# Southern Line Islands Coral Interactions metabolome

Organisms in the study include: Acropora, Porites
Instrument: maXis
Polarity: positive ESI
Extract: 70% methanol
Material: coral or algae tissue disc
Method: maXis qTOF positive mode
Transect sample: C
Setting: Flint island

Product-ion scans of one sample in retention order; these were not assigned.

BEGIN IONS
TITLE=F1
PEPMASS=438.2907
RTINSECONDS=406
436.307 20
436.261 23
436.220 20
433.195 23
420.276 22
396.187 30
396.131 25
375.869 22
371.176 22
365.352 31
360.861 29
338.873 24
334.923 23
329.923 23
299.093 24
285.299 22
284.298 47
266.283 100
258.099 22
251.137 24
214.017 20
184.071 28
183.122 26
165.093 26
151.112 21
125.065 23
98.981 27
46.906 19
END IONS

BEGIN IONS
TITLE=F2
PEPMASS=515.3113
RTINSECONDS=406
513.357 91
495.216 65
476.188 77
467.163 81
460.984 61
453.295 61
441.068 63
438.180 68
429.219 74
419.045 91
371.226 77
368.065 75
363.224 83
359.852 74
339.283 72
337.262 72
329.240 63
329.211 61
326.188 70
289.160 77
263.273 70
246.160 91
193.129 95
176.009 72
154.055 84
138.029 77
123.047 100
104.111 75
END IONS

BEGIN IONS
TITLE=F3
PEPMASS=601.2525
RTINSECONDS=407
583.417 72
571.194 83
555.299 75
501.084 74
500.777 72
497.171 74
495.521 72
431.357 77
393.256 81
387.025 70
378.873 75
373.146 87
350.318 75
343.177 79
343.031 70
339.287 89
335.135 79
333.097 72
317.203 75
288.206 77
287.197 83
276.051 83
250.186 70
207.135 100
170.994 91
155.012 91
133.086 94
104.109 74
END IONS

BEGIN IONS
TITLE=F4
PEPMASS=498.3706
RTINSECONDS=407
498.377 56
496.799 22
482.382 22
481.393 20
480.365 19
421.240 17
414.997 19
410.301 23
409.294 40
395.858 16
387.210 16
387.147 16
348.815 15
348.180 22
334.851 15
324.250 22
236.149 100
235.132 15
226.110 16
194.115 16
181.080 17
155.015 20
151.107 20
144.100 22
131.085 17
109.101 20
104.125 17
104.109 16
END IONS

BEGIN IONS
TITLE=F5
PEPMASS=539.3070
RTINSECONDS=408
539.315 100
537.342 31
516.239 20
504.298 17
498.997 21
483.360 30
462.285 16
393.265 18
393.233 21
345.200 20
287.234 16
270.233 15
269.225 35
263.118 16
245.190 20
239.239 19
227.198 17
209.119 18
207.132 16
202.172 16
180.107 16
161.105 20
152.109 17
135.117 17
127.047 19
121.071 19
104.107 17
99.046 19
END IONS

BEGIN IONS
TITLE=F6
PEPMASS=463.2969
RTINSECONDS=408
461.292 100
460.408 83
460.162 76
443.278 86
407.132 71
387.218 69
383.158 84
371.368 72
349.172 90
338.166 72
320.149 67
311.905 67
293.130 81
275.116 83
274.124 84
233.070 74
228.812 98
226.140 67
213.092 74
211.156 79
197.023 71
186.088 78
175.057 86
173.974 72
168.078 76
163.148 81
140.064 93
111.043 78
END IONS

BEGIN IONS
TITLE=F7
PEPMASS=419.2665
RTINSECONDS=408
417.301 90
417.252 100
390.121 92
366.166 74
361.232 68
354.875 78
346.733 82
321.147 82
317.175 74
311.954 88
291.137 72
289.221 76
284.975 76
277.137 68
260.243 84
253.775 80
241.004 82
225.025 74
221.116 100
217.080 72
197.113 88
163.069 72
142.939 72
137.105 96
132.028 94
128.041 68
121.062 70
97.068 70
END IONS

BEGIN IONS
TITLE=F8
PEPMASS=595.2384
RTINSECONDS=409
595.247 100
592.442 10
579.266 8
577.233 11
535.285 8
511.235 9
482.175 8
444.863 7
439.226 8
417.887 9
414.162 8
388.244 9
375.022 7
369.229 22
357.015 8
355.272 9
331.099 8
319.154 9
313.197 8
301.994 15
300.987 12
282.978 18
281.194 8
272.968 8
264.969 21
240.975 8
133.091 10
97.103 9
END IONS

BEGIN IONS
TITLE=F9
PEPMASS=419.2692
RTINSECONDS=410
419.275 100
417.262 18
402.303 13
372.251 15
369.024 12
365.214 16
355.294 16
352.221 11
321.161 18
319.209 12
310.202 17
305.133 12
295.140 12
283.173 16
282.062 14
257.150 18
248.162 12
239.239 19
227.999 16
221.142 13
220.137 15
210.962 13
210.893 14
206.130 13
127.039 11
124.998 12
111.051 19
104.105 14
END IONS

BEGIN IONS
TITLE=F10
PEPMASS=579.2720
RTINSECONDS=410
579.277 8
577.318 6
576.395 7
519.230 6
471.327 6
469.027 7
446.302 6
445.301 7
439.831 6
395.307 7
355.267 6
355.200 8
354.265 14
353.265 100
347.244 7
341.035 6
335.255 9
334.337 6
316.218 6
295.201 7
285.186 6
230.991 8
195.006 6
151.073 6
116.109 6
115.035 7
104.109 6
101.057 6
END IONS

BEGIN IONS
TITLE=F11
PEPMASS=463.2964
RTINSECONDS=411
463.302 100
461.313 12
461.280 20
401.161 12
398.813 12
378.203 11
349.272 11
337.164 11
331.055 12
330.907 11
330.219 14
320.661 13
313.213 12
294.081 12
280.117 13
278.142 12
243.118 12
231.081 11
205.060 12
203.149 15
201.086 11
168.075 12
167.045 17
156.958 11
150.065 12
142.057 12
121.064 12
111.084 12
END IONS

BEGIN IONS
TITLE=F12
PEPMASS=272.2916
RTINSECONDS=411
270.317 21
239.023 20
238.098 22
225.057 19
214.116 21
198.933 24
198.123 22
189.092 23
185.117 24
184.112 100
182.989 21
180.960 30
176.974 48
172.104 22
171.106 22
168.075 24
164.983 20
161.044 21
159.113 19
156.971 18
154.062 21
149.100 22
146.974 28
139.030 27
135.933 22
115.020 29
104.104 19
102.943 26
END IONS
